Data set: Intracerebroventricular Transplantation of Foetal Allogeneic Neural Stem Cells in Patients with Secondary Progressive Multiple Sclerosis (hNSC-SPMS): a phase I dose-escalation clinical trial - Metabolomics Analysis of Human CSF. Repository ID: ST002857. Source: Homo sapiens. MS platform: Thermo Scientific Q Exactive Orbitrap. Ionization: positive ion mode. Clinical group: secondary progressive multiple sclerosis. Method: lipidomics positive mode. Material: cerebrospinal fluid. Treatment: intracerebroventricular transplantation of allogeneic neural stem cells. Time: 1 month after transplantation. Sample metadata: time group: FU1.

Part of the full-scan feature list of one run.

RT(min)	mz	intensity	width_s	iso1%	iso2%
3.21	263.145	9.2e4	44	-	-
3.21	177.080	5.5e4	50	-	-
3.21	140.986	3.2e4	60	-	-
3.21	239.126	3.1e4	44	-	-
3.21	160.017	2.7e4	56	-	-
3.21	205.067	2.7e4	39	-	-
3.21	377.080	2.2e4	26	-	-
3.21	570.458	1.9e4	30	-	-
3.21	344.105	1.4e4	13	-	-
3.23	512.504	6.7e4	7	-	-
3.23	237.101	6.5e4	59	-	-
3.23	158.973	2.6e4	55	-	-
3.23	266.145	2.4e4	38	-	-
3.23	321.080	2.4e4	34	-	-
3.23	244.061	2.4e4	46	-	-
3.23	237.065	2.0e4	42	-	-
3.23	221.135	1.8e4	29	-	-
3.23	379.131	1.4e4	10	-	-
3.25	550.629	1.1e5	9	34	-
3.25	247.114	4.4e4	43	-	-
3.25	263.092	3.3e4	47	-	-
3.25	219.054	3.1e4	44	-	-
3.25	277.169	2.9e4	44	-	-
3.25	679.014	1.8e4	8	-	-
3.27	237.137	5.7e4	48	-	-
3.27	235.122	5.6e4	47	-	-
3.27	551.504	3.7e4	7	-	-
3.27	303.053	3.1e4	38	-	-
3.27	217.111	2.9e4	42	-	-
3.27	176.023	2.5e4	55	-	-
3.27	361.078	2.0e4	29	-	-
3.27	337.058	1.8e4	22	-	-
3.27	220.028	1.5e4	25	-	-
3.29	279.148	1.4e5	48	-	-
3.29	218.070	1.2e5	56	-	-
3.29	345.100	6.8e4	34	34	24
3.29	204.090	5.7e4	52	-	-
3.29	139.988	3.5e4	50	-	-
3.29	199.039	3.5e4	53	-	-
3.29	161.041	2.7e4	40	-	-
3.29	501.233	2.2e4	39	-	-
3.29	265.143	2.2e4	107	-	-
3.29	221.045	1.9e4	40	-	-
3.32	540.535	8.2e4	8	37	-
3.32	416.037	1.9e4	12	-	-
3.34	279.184	2.9e4	47	-	-
3.34	381.298	1.5e4	10	-	-
3.36	579.535	8.2e4	7	-	-
3.36	614.572	5.4e4	7	-	-
3.36	221.099	3.3e4	47	-	-
3.36	496.421	1.5e4	9	-	-
3.38	568.567	4.8e4	7	-	-
3.38	219.065	4.2e4	48	-	-
3.38	205.086	4.1e4	68	-	-
3.38	160.046	3.6e4	59	-	-
3.38	475.164	3.4e4	43	-	-
3.38	159.019	3.3e4	65	-	-
3.38	601.487	3.1e4	30	-	-
3.38	201.072	1.6e4	16	-	-
3.38	154.098	1.5e4	8	-	-
3.40	656.583	4.7e4	5	-	-
3.40	363.157	4.0e4	73	-	-
3.40	279.123	1.8e4	35	-	-
3.40	671.246	1.4e4	17	-	-
3.42	607.566	5.4e4	8	-	-
3.42	642.603	5.1e4	7	-	-
3.42	980.278	3.7e4	5	-	-
3.42	341.305	3.5e4	40	-	-
3.42	179.048	1.8e4	39	-	-
3.42	255.103	1.5e4	18	-	-
3.45	647.459	7.9e4	7	46	-
3.45	596.598	3.0e4	5	-	-
3.45	1096.325	2.8e4	12	-	-
3.45	751.562	2.7e4	13	-	-
3.45	738.592	2.6e4	20	67	-
3.47	1055.298	6.1e4	5	90	-
3.47	1054.297	5.2e4	8	-	-
3.47	684.614	3.2e4	5	-	-
3.47	457.154	1.8e4	17	-	-
3.47	144.102	1.5e4	16	-	-
3.47	297.243	1.5e4	55	-	-
3.49	1128.316	7.1e4	7	98	96
3.51	660.614	1.1e5	17	53	15
3.51	1202.335	6.2e4	7	94	97
3.51	178.050	1.7e4	31	-	-
3.51	665.569	1.5e4	12	-	-
3.53	203.063	2.6e4	46	-	-
3.55	284.972	1.9e5	47	-	-
3.55	423.214	8.9e4	92	-	-
3.55	300.946	8.6e4	44	-	-
3.55	433.005	6.8e4	57	-	-
3.55	202.969	6.5e4	59	-	-
3.55	1277.355	4.8e4	9	-	-
3.55	218.943	3.6e4	39	-	-
3.55	1279.353	3.2e4	5	-	-
3.55	1276.354	3.1e4	7	-	-
3.55	239.076	2.9e4	37	-	-
3.55	136.940	2.6e4	44	-	-
3.55	453.225	2.3e4	47	-	-
3.55	156.042	2.1e4	26	-	-
3.55	270.002	1.7e4	30	-	-
3.55	436.342	1.6e4	5	-	-
3.55	202.068	1.5e4	10	-	-
3.58	448.979	9.0e4	47	-	-
3.58	727.682	7.2e4	21	54	21
3.58	546.956	6.9e4	40	-	-
3.58	612.985	4.2e4	48	-	-
3.58	382.171	4.1e4	55	-	-
3.58	562.930	3.8e4	47	-	-
3.58	1352.373	3.3e4	9	-	-
3.58	685.636	3.2e4	17	50	-
3.58	480.927	3.2e4	44	-	-
3.58	740.676	3.1e4	5	-	-
3.58	366.976	3.0e4	68	-	-
3.58	710.962	2.1e4	89	-	-
3.58	266.120	1.9e4	34	-	-
3.58	379.130	1.9e4	72	-	-
3.58	381.298	1.9e4	16	-	-
3.58	259.097	1.7e4	37	-	-
3.60	483.272	7.1e4	66	-	-
3.60	657.604	2.3e4	9	-	-
3.62	441.225	1.8e5	94	27	-
3.62	530.982	8.6e4	48	-	-
3.62	515.008	6.7e4	53	-	-
3.62	768.708	5.5e4	7	-	-
3.62	674.630	4.7e4	14	48	-
3.62	471.214	3.8e4	63	-	-
3.62	597.011	3.5e4	44	-	-
3.62	628.959	3.1e4	60	-	-
3.62	699.650	2.6e4	18	-	-
3.62	694.987	2.4e4	50	-	-
3.62	382.949	2.3e4	57	-	-
3.62	457.137	2.1e4	21	-	-
3.62	792.965	1.9e4	38	-	-
3.62	493.101	1.7e4	13	-	-
3.62	776.990	1.7e4	36	-	-
3.62	809.666	1.5e4	8	-	-
3.64	489.225	1.0e5	98	32	-
3.64	464.953	6.1e4	46	-	-
3.64	782.723	5.5e4	7	-	-
3.64	804.711	5.2e4	13	58	-
3.64	964.739	3.2e4	7	-	-
3.64	313.144	2.3e4	126	-	-
3.64	679.014	2.1e4	30	-	-
3.64	614.484	1.6e4	8	-	-
3.64	300.079	1.6e4	21	-	-
3.66	381.167	1.6e5	85	-	-
3.66	769.674	1.3e5	16	62	30
3.66	796.739	9.1e4	7	52	-
3.66	810.754	7.1e4	7	48	-
3.66	822.754	4.0e4	5	-	-
3.66	848.769	3.6e4	10	-	-
3.66	531.272	2.4e4	90	-	-
3.66	424.217	2.4e4	60	-	-
3.66	399.347	1.5e4	40	-	-
3.66	528.323	1.5e4	29	-	-
3.66	279.232	1.4e4	34	-	-
3.68	257.267	1.7e5	90	10	-
3.68	824.770	1.0e5	7	58	-
3.68	400.181	7.4e4	66	-	-
3.68	902.817	4.6e4	7	61	-
3.68	559.494	2.6e4	48	-	-
3.68	416.215	2.3e4	125	-	-
3.68	460.128	1.5e4	12	-	-
3.68	401.196	1.4e4	39	-	-
3.71	198.205	9.5e4	98	-	-
3.71	968.770	5.1e4	7	71	-
3.71	850.785	3.9e4	8	-	-
3.71	838.785	3.4e4	12	-	-
3.71	876.801	3.4e4	9	-	-
3.71	302.305	1.8e4	72	-	-
3.73	852.800	4.2e4	8	56	-
3.73	720.410	3.1e4	82	-	-
3.73	570.190	1.2e4	8	-	-
3.75	156.158	2.9e4	86	-	-
3.75	387.180	1.7e4	68	-	-
3.75	505.198	1.3e4	20	-	-
3.77	526.282	2.5e4	79	-	-
3.77	661.358	2.2e4	77	-	-
3.77	156.102	1.1e4	30	-	-
3.79	285.298	1.2e5	89	12	-
3.79	937.861	8.8e4	18	83	41
3.79	972.899	5.4e4	17	90	41
3.79	432.247	2.3e4	74	-	-
3.79	1116.996	2.0e4	14	93	-
3.79	421.250	1.5e4	44	-	-
3.79	452.395	1.4e4	31	-	-
3.79	144.138	1.3e4	27	-	-
3.79	260.928	1.2e4	10	-	-
3.82	438.276	4.2e4	81	-	-
3.82	394.180	4.1e4	81	-	-
3.82	312.326	2.6e4	106	-	-
3.82	227.083	2.2e4	74	-	-
3.82	493.408	1.4e4	7	-	-
3.82	1081.959	1.3e4	9	-	-
3.82	604.327	1.2e4	25	-	-
3.82	486.113	1.0e4	14	-	-
3.84	142.123	1.6e4	49	-	-
3.84	420.319	1.1e4	17	-	-
3.86	311.314	1.6e4	70	-	-
3.86	189.091	1.3e4	29	-	-
3.86	578.903	1.2e4	10	-	-
3.90	174.149	1.5e4	26	-	-
3.90	449.149	1.1e4	31	-	-
3.92	208.133	1.1e4	16	-	-
3.95	202.180	1.7e4	35	-	-
3.95	211.124	1.1e4	10	-	-
3.95	245.186	1.1e4	9	-	-
3.97	448.269	7.4e4	86	-	-
3.97	316.321	3.4e4	51	-	-
3.97	297.290	1.6e4	22	-	-
3.97	1285.185	1.5e4	13	111	-
3.97	556.442	1.1e4	14	-	-
3.99	440.358	1.2e4	16	-	-
4.01	473.290	2.2e4	78	-	-
4.01	430.244	1.3e4	31	-	-
4.03	340.348	3.7e4	94	-	-
4.03	342.178	2.0e4	66	-	-
4.03	240.232	1.3e4	17	-	-
4.03	716.379	1.2e4	25	-	-
4.03	256.046	1.1e4	17	-	-
4.03	413.192	1.0e4	20	-	-
4.03	358.067	9.8e3	12	-	-
4.08	419.207	1.9e4	63	-	-
4.08	396.175	1.6e4	30	-	-
4.08	169.035	1.2e4	12	-	-
4.10	344.352	1.6e4	31	-	-
4.10	136.084	1.2e4	25	-	-
4.12	420.246	8.6e4	82	-	-
4.12	205.004	4.4e4	81	-	-
4.12	679.367	1.4e4	33	-	-
4.12	579.535	1.2e4	18	-	-
4.12	163.075	1.1e4	10	-	-
4.14	776.232	1.3e4	30	-	-
4.18	367.376	1.5e4	66	-	-
4.18	614.483	1.2e4	23	-	-
4.21	288.253	1.6e4	39	-	-
4.21	329.175	1.4e4	33	-	-
4.23	431.243	1.0e5	83	-	-
4.23	156.138	1.7e4	61	-	-
4.23	239.225	1.2e4	31	-	-
4.25	412.188	4.7e4	70	-	-
4.25	449.273	2.4e4	73	-	-
4.25	493.167	2.2e4	47	-	-
4.25	671.243	1.6e4	42	-	-
4.25	414.185	1.5e4	39	-	-
4.25	131.163	1.3e4	46	-	-
4.25	195.186	1.2e4	10	-	-
4.25	194.026	1.2e4	14	-	-
4.27	526.317	1.9e5	90	-	-
4.27	660.353	6.4e4	79	-	-
4.27	479.186	2.7e4	52	-	-
4.27	394.346	1.6e4	69	-	-
4.27	549.235	1.6e4	33	-	-
4.27	452.123	1.4e4	10	-	-
4.27	498.249	1.4e4	43	-	-
4.27	374.233	1.4e4	36	-	-
4.27	401.159	1.2e4	34	-	-
4.29	378.218	6.0e4	82	-	-
4.29	230.248	3.4e4	53	-	-
4.29	519.236	1.7e4	43	-	-
4.29	245.186	1.5e4	21	-	-
4.29	219.054	1.4e4	13	-	-
4.29	517.211	1.3e4	18	-	-
4.31	135.081	1.1e5	90	-	-
4.31	341.175	7.1e4	83	-	-
4.31	477.189	6.0e4	57	-	-
4.31	226.180	4.1e4	100	-	-
4.31	238.105	2.9e4	43	-	-
4.31	222.100	1.4e4	14	-	-
4.31	703.406	1.3e4	18	-	-
4.31	475.092	1.2e4	17	-	-
4.31	348.099	1.1e4	14	-	-
4.34	485.273	2.4e5	81	-	-
4.34	262.150	1.7e5	46	16	-
4.34	441.176	4.2e4	43	38	-
4.34	430.259	3.7e4	98	-	-
4.34	413.232	3.1e4	87	-	-
4.34	468.390	2.4e4	117	-	-
4.34	181.170	1.6e4	20	-	-
4.34	260.081	1.5e4	17	-	-
4.34	221.160	1.2e4	12	-	-
4.36	184.189	6.3e4	94	-	-
4.36	643.346	2.5e4	81	-	-
4.36	211.194	1.4e4	31	-	-
4.36	300.167	1.4e4	42	-	-
4.36	669.222	1.3e4	16	-	-
4.38	171.113	1.3e4	8	-	-
4.38	280.151	1.2e4	8	-	-
4.40	239.101	3.1e4	40	-	-
4.40	501.233	2.9e4	42	-	-
4.40	201.072	2.5e4	74	-	-
4.40	493.259	2.5e4	82	-	-
4.40	776.991	1.9e4	20	-	-
4.40	303.052	1.4e4	25	-	-
4.40	552.209	1.3e4	20	-	-
4.42	243.119	3.8e4	40	-	-
4.42	504.208	2.3e4	76	-	-
4.42	202.067	1.6e4	51	-	-
4.42	279.232	1.4e4	18	-	-
4.44	155.154	2.6e5	98	-	-
4.44	203.093	3.2e4	46	-	-
4.44	575.320	2.5e4	77	-	-
4.44	497.154	1.7e4	25	-	-
4.44	217.012	1.6e4	8	-	-
4.44	461.183	1.6e4	17	-	-
4.44	401.196	1.3e4	17	-	-
4.47	467.262	1.1e5	93	-	-
4.47	478.281	5.6e4	83	-	-
4.47	271.051	4.3e4	77	-	-
4.47	264.148	3.7e4	39	-	-
4.47	462.294	3.6e4	78	-	-
4.47	417.132	3.0e4	48	-	-
4.47	397.142	2.3e4	77	-	-
4.47	244.191	1.9e4	63	-	-
4.47	198.080	1.3e4	10	-	-
4.49	527.320	7.1e4	87	-	-
4.49	225.196	4.8e4	108	-	-
4.49	252.167	4.6e4	87	-	-
4.49	204.020	3.4e4	76	-	-
4.49	193.007	2.8e4	31	-	-
4.49	430.244	2.1e4	22	-	-
4.49	220.170	1.7e4	74	-	-
4.49	220.140	1.7e4	35	-	-
4.49	419.128	1.6e4	36	-	-
4.49	546.400	1.5e4	39	-	-
4.49	493.101	1.4e4	36	-	-
4.49	168.037	1.3e4	47	-	-
4.51	444.150	1.7e4	33	-	-
4.51	266.119	1.6e4	26	-	-
4.51	721.507	1.3e4	26	-	-
4.53	141.139	9.3e4	91	-	-
4.53	702.400	3.3e4	78	-	-
4.53	575.105	2.0e4	69	-	-
4.53	496.421	1.8e4	60	-	-
4.53	144.102	1.5e4	53	-	-
4.55	247.051	1.7e5	74	-	-
4.55	167.154	7.4e4	151	-	-
4.55	486.276	4.3e4	85	-	-
4.55	502.236	3.0e4	85	-	-
4.55	212.037	2.8e4	29	-	-
4.55	490.316	2.7e4	93	-	-
4.55	470.135	2.5e4	53	-	-
4.55	527.186	1.7e4	52	-	-
4.55	297.243	1.5e4	26	-	-
4.55	288.066	1.4e4	22	-	-
4.58	251.164	2.7e5	91	-	-
4.58	436.234	1.3e5	78	25	-
4.58	130.159	1.3e5	103	-	-
4.58	461.290	1.2e5	98	-	-
4.58	290.082	8.0e4	63	-	-
4.58	251.128	6.9e4	85	-	-
4.58	437.139	6.9e4	47	-	-
4.58	299.164	6.0e4	86	-	-
4.58	360.208	5.9e4	93	-	-
4.58	574.316	5.8e4	79	-	-
4.58	173.096	4.4e4	85	-	-
4.58	170.154	3.6e4	99	-	-
4.58	184.170	3.3e4	99	-	-
4.58	278.128	3.1e4	42	-	-
4.58	538.317	2.9e4	77	-	-
4.58	257.168	2.8e4	130	-	-
4.58	450.249	2.6e4	74	-	-
4.58	570.458	2.6e4	60	-	-
4.58	512.416	2.4e4	47	-	-
4.58	472.132	2.3e4	55	-	-
4.58	457.199	2.0e4	69	-	-
4.58	231.068	1.9e4	21	-	-
4.58	158.154	1.9e4	72	-	-
4.58	284.186	1.8e4	68	-	-
4.58	556.442	1.7e4	34	-	-
4.58	526.191	1.6e4	21	-	-
4.58	470.090	1.6e4	18	-	-
4.58	528.323	1.4e4	26	-	-
4.58	540.448	1.3e4	10	-	-
4.60	169.170	2.2e5	91	13	-
4.60	228.020	3.8e4	65	-	-
4.60	468.265	2.5e4	74	-	-
4.60	351.002	1.8e4	39	-	-
4.60	248.051	1.7e4	51	-	-
4.60	447.100	1.5e4	10	-	-
4.60	359.186	1.3e4	12	-	-
4.62	220.103	6.6e4	53	-	-
4.62	383.222	2.4e4	78	-	-
4.62	198.185	1.7e4	70	-	-
4.62	721.414	1.6e4	66	-	-
4.62	181.170	1.5e4	8	-	-
4.62	271.227	1.5e4	20	-	-
4.62	240.232	1.3e4	20	-	-
4.64	274.274	6.0e4	117	-	-
4.64	525.189	4.3e4	56	-	-
4.64	290.269	3.6e4	112	-	-
4.64	467.243	2.6e4	76	-	-
4.64	401.232	2.2e4	70	-	-
4.64	442.178	1.7e4	7	-	-
4.64	240.103	1.6e4	40	-	-
4.64	453.117	1.5e4	26	-	-
4.64	520.186	1.5e4	16	-	-
4.66	418.222	1.5e5	89	25	-
4.66	642.343	6.1e4	81	-	-
